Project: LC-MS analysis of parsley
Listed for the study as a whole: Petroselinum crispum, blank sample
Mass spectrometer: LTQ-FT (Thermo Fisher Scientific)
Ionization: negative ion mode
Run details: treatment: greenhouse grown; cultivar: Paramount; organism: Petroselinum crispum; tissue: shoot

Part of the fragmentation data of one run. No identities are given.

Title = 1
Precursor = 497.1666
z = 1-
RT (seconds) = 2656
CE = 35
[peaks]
#1 (152.8317 4.94)
#2 (162.9973 100.00)
#3 (164.0417 45.26)
#4 (171.0493 8.70)
#5 (172.0434 5.93)
#6 (177.0998 8.75)
#7 (178.1224 4.49)
#8 (189.0686 28.69)
#9 (190.0302 10.16)
#10 (195.1489 14.77)
#11 (196.1022 5.99)
#12 (213.1237 5.51)
#13 (219.0414 4.48)
#14 (220.1925 3.99)
#15 (231.0532 3.78)
#16 (237.0667 5.07)
#17 (273.0230 14.59)
#18 (274.2297 11.63)
#19 (315.1207 7.19)
#20 (316.2214 3.64)
#21 (325.1679 7.10)
#22 (326.1531 7.23)
#23 (333.2087 57.18)
#24 (334.2556 46.46)
#25 (437.1487 3.39)
#26 (454.2531 6.96)
#27 (479.2014 26.64)
#28 (480.1324 85.16)
END

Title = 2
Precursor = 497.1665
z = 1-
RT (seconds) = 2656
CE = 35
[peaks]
#1 (162.9999 100.00)
#2 (164.0602 63.87)
#3 (171.0805 11.72)
#4 (171.9854 6.37)
#5 (177.1146 7.09)
#6 (178.1317 7.33)
#7 (189.0852 16.37)
#8 (190.1794 15.87)
#9 (195.0484 15.16)
#10 (196.1224 13.12)
#11 (213.9146 4.49)
#12 (231.0150 6.56)
#13 (232.0205 3.82)
#14 (237.0168 5.00)
#15 (238.1289 10.26)
#16 (273.2442 13.60)
#17 (274.1663 12.48)
#18 (315.3026 4.24)
#19 (316.1537 3.34)
#20 (325.2234 7.73)
#21 (326.0659 6.58)
#22 (333.1472 68.36)
#23 (334.0972 69.14)
#24 (436.4991 3.69)
#25 (438.2555 4.43)
#26 (454.3541 7.95)
#27 (479.2416 15.39)
#28 (480.2161 97.90)
END

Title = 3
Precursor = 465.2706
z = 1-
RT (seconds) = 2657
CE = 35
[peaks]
#1 (285.2310 30.22)
#2 (303.2513 100.00)
#3 (447.3167 39.99)
END

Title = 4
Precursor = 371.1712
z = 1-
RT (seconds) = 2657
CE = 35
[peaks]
#1 (194.0459 7.14)
#2 (209.1594 100.00)
#3 (249.1820 3.31)
#4 (327.2402 3.20)
#5 (353.3087 6.84)
END

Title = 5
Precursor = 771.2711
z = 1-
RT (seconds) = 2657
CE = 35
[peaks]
#1 (231.2701 3.62)
#2 (267.0571 3.48)
#3 (359.0358 6.12)
#4 (477.4161 3.88)
#5 (481.1371 5.18)
#6 (501.1094 5.37)
#7 (509.1307 3.44)
#8 (521.4555 5.61)
#9 (545.0786 4.24)
#10 (561.2816 3.80)
#11 (563.1553 3.33)
#12 (595.3819 17.97)
#13 (609.2049 13.75)
#14 (627.6369 5.51)
#15 (649.5222 3.92)
#16 (650.1381 8.77)
#17 (681.3331 5.61)
#18 (684.6409 9.92)
#19 (693.2264 4.69)
#20 (709.3185 7.45)
#21 (711.3531 6.67)
#22 (723.1063 4.03)
#23 (727.3116 100.00)
#24 (728.6159 7.91)
#25 (741.2796 4.95)
#26 (748.9642 5.02)
#27 (752.2077 5.72)
#28 (753.3096 41.94)
END

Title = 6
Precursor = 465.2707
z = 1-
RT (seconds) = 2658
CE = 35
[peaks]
#1 (285.2189 27.86)
#2 (303.2693 100.00)
#3 (327.2915 3.49)
#4 (447.3344 40.92)
END

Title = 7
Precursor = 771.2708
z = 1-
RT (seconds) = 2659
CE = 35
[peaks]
#1 (337.0330 3.38)
#2 (339.1744 4.83)
#3 (355.0938 5.42)
#4 (365.2556 3.50)
#5 (431.1725 5.91)
#6 (501.1185 18.24)
#7 (591.5604 3.07)
#8 (594.2647 11.15)
#9 (595.1311 7.56)
#10 (609.1263 15.25)
#11 (627.3192 5.62)
#12 (638.9397 3.53)
#13 (649.3187 3.93)
#14 (681.2104 6.82)
#15 (685.3032 3.66)
#16 (724.7200 5.30)
#17 (726.6058 6.57)
#18 (727.4594 100.00)
#19 (748.8380 10.72)
#20 (753.3615 64.89)
END

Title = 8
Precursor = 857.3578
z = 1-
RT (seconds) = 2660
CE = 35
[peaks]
#1 (357.4062 9.86)
#2 (501.4747 6.51)
#3 (519.3844 18.33)
#4 (579.3550 6.22)
#5 (677.4221 4.64)
#6 (681.3840 38.23)
#7 (695.3239 3.66)
#8 (736.3903 3.05)
#9 (777.3331 3.49)
#10 (795.3671 5.21)
#11 (797.2601 7.09)
#12 (813.1932 4.59)
#13 (821.3698 5.37)
#14 (838.7908 17.93)
#15 (839.4091 100.00)
END

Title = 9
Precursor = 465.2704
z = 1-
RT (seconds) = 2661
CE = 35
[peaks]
#1 (285.2993 26.59)
#2 (286.3353 7.42)
#3 (303.3179 100.00)
#4 (304.2620 30.37)
#5 (327.2944 3.26)
#6 (447.3065 39.92)
#7 (448.3387 16.74)
END

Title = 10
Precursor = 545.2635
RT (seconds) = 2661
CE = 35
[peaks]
#1 (511.3162 5.40)
#2 (527.2766 100.00)
END

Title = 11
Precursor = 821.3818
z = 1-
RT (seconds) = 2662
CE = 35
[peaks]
#1 (347.2359 38.99)
#2 (377.1753 15.69)
#3 (379.9935 19.95)
#4 (465.3531 36.23)
#5 (519.3766 18.69)
#6 (526.2366 16.86)
#7 (573.2159 17.35)
#8 (617.0836 11.32)
#9 (619.2048 13.07)
#10 (628.6048 18.46)
#11 (629.3427 15.12)
#12 (641.2196 16.10)
#13 (645.2842 83.06)
#14 (659.2647 94.92)
#15 (691.2375 15.50)
#16 (729.4048 18.99)
#17 (731.4747 11.57)
#18 (733.1869 24.13)
#19 (735.3944 19.03)
#20 (753.8280 10.89)
#21 (759.5265 26.88)
#22 (761.3707 10.96)
#23 (776.9815 100.00)
#24 (777.5956 67.63)
#25 (785.2249 23.41)
#26 (789.4953 20.39)
#27 (802.6683 65.67)
#28 (803.3054 87.89)
END

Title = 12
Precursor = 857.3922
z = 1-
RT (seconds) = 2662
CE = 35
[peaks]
#1 (357.4099 7.79)
#2 (501.4151 4.32)
#3 (519.4662 26.61)
#4 (579.3607 4.12)
#5 (663.3380 4.65)
#6 (677.4506 4.63)
#7 (681.3400 44.56)
#8 (695.4916 4.82)
#9 (777.4416 6.22)
#10 (795.3269 3.65)
#11 (797.3405 5.76)
#12 (813.2159 3.22)
#13 (821.5302 3.81)
#14 (839.3543 100.00)
#15 (840.3121 3.77)
END
